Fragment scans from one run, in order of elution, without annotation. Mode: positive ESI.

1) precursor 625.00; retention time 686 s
dominant, above 50% of base peak: 364.3938,425.2874,439.2668,457.3500 | major, 20-50%: 365.3971,413.3239,501.3755,528.5140 | minor, 5-20%: 440.2701,545.4022

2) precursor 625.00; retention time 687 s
dominant, above 50% of base peak: 364.3937,425.2873,439.2666 | major, 20-50%: 413.3238,426.2912,457.3496,501.3748,528.5140 | minor, 5-20%: 365.3970,440.2701

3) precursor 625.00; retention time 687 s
dominant, above 50% of base peak: 425.2874 | major, 20-50%: 364.3940,426.2905,439.2665,457.3492 | minor, 5-20%: 413.3241,440.2698,501.3740,528.5145,545.4021

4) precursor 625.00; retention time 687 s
dominant, above 50% of base peak: 425.2875 | major, 20-50%: 426.2910,439.2671 | minor, 5-20%: 364.3940,413.3242,440.2704,457.3497,501.3741 | trace, below 5%: 171.1380,545.4028

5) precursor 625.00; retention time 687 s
dominant, above 50% of base peak: 425.2876 | major, 20-50%: 426.2944 | minor, 5-20%: 171.1377,364.3934,413.3235,439.2665,457.3497,501.3737 | trace, below 5%: 440.2704,545.4016

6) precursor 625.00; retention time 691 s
dominant, above 50% of base peak: 425.2874 | major, 20-50%: 426.2913 | minor, 5-20%: 276.1747,344.3314,369.2980,413.3238,457.3476,501.3666,525.3495,525.8510

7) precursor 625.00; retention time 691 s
dominant, above 50% of base peak: 425.2876 | major, 20-50%: 276.1748,344.3309,369.2979,413.3236,457.3483,501.3694,525.3500 | minor, 5-20%: 426.2908,525.8513

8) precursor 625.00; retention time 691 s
dominant, above 50% of base peak: 369.2978,413.3237,425.2874,457.3479,501.3714,525.3499 | major, 20-50%: 260.1434,344.3313,381.2607,589.4296

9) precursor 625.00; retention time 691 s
dominant, above 50% of base peak: 369.2974,381.2612,413.3235,457.3481,501.3738,525.3500 | major, 20-50%: 260.1439,425.2876,545.4021,589.4279

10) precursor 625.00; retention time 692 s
dominant, above 50% of base peak: 381.2608,413.3235,457.3488,501.3737,525.3499 | major, 20-50%: 260.1432,279.0940,369.2973,545.4014,589.4282

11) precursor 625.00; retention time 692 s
dominant, above 50% of base peak: 381.2609,413.3232,457.3492,501.3756,545.4020,589.4284 | major, 20-50%: 260.1436,369.2975,525.3491,525.8508

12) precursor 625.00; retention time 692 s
dominant, above 50% of base peak: 381.2614,413.3238,457.3496,501.3763,545.4025 | major, 20-50%: 260.1431,369.2979,458.3537,525.3492,589.4283

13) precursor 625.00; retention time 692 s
dominant, above 50% of base peak: 381.2609,413.3236,457.3495,501.3758,545.4024 | major, 20-50%: 458.3543,525.3488,589.4280 | minor, 5-20%: 260.1434,279.0939

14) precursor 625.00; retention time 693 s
dominant, above 50% of base peak: 413.3235,457.3497,501.3763,545.4022 | major, 20-50%: 279.0953,381.2612,458.3539,525.3489,589.4277 | minor, 5-20%: 502.3793

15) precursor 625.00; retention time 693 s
dominant, above 50% of base peak: 413.3234,457.3493,501.3759,545.4025 | major, 20-50%: 279.0946,284.2951,381.2610,466.4401,525.3499,589.4288

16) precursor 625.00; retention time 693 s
dominant, above 50% of base peak: 284.2955,413.3230,457.3495,466.4405,501.3755 | major, 20-50%: 201.0468,279.0944,381.2610,525.3491,545.4012

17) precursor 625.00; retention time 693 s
dominant, above 50% of base peak: 284.2950,457.3490,466.4405,501.3760 | major, 20-50%: 270.2796,279.0945,413.3230,467.4441,525.3489,545.4017

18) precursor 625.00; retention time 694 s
dominant, above 50% of base peak: 284.2952,466.4406 | major, 20-50%: 270.2798,279.0944,285.2987,457.3496,467.4433,501.3764,525.3486 | minor, 5-20%: 201.0472

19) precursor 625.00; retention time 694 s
dominant, above 50% of base peak: 284.2949,466.4404 | major, 20-50%: 270.2794,457.3492 | minor, 5-20%: 201.0464,279.0940,285.2985,467.4436,501.3754,525.3491

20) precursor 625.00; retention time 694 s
dominant, above 50% of base peak: 284.2952 | major, 20-50%: 466.4405 | minor, 5-20%: 201.0468,270.2793,279.0940,285.2986,457.3490,467.4436,501.3764,525.3496

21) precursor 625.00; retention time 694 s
dominant, above 50% of base peak: 284.2951 | major, 20-50%: 466.4405 | minor, 5-20%: 201.0463,270.2791,279.0938,285.2983,356.3307,457.3499,467.4442,525.3484

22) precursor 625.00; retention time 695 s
dominant, above 50% of base peak: 284.2951 | major, 20-50%: 466.4408 | minor, 5-20%: 201.0466,270.2795,279.0938,285.2983,344.3313,413.3235,457.3502,525.3494

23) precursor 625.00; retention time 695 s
dominant, above 50% of base peak: 284.2954 | major, 20-50%: 201.0471,279.0942,413.3230,457.3481,466.4406,525.3482 | minor, 5-20%: 282.2214,285.2995,356.3311

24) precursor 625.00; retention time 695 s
dominant, above 50% of base peak: 201.0467,282.2214,284.2947 | major, 20-50%: 279.0934,344.3311,356.3312,457.3479,466.4405,525.3496,566.6231

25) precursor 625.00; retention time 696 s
dominant, above 50% of base peak: 282.2219 | major, 20-50%: 134.0964,201.0468,279.0939,284.2945,292.2070,378.4092,413.3239,457.3474,566.6230

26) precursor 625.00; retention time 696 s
dominant, above 50% of base peak: 282.2220 | major, 20-50%: 134.0969,201.0470,279.0941,283.2263,378.4095,566.6230 | minor, 5-20%: 310.2543,457.3473,542.5298

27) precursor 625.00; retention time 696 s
dominant, above 50% of base peak: 282.2220 | major, 20-50%: 134.0970,283.2262,378.4094 | minor, 5-20%: 201.0469,279.0947,379.4130,414.4094,542.5299,566.6238

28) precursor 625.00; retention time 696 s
dominant, above 50% of base peak: 282.2219 | major, 20-50%: 134.0966,283.2254,378.4093 | minor, 5-20%: 201.0465,279.0952,379.4124,405.2765,542.5297,566.6236

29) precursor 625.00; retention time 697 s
dominant, above 50% of base peak: 282.2220 | major, 20-50%: 134.0967,283.2255,378.4093 | minor, 5-20%: 201.0470,211.1354,279.0942,379.4134,405.2764,542.5298

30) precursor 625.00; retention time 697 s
dominant, above 50% of base peak: 282.2215 | major, 20-50%: 134.0965,283.2249,378.4092 | minor, 5-20%: 201.0465,211.1358,279.0938,379.4132,405.2752,542.5283

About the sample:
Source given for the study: cover crops
Material: root exudate
Setting: hydroponic
Method: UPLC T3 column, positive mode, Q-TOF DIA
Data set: CoverCrop RootExudates LCMS/MS DIA
Keywords: cover crops, root exudates
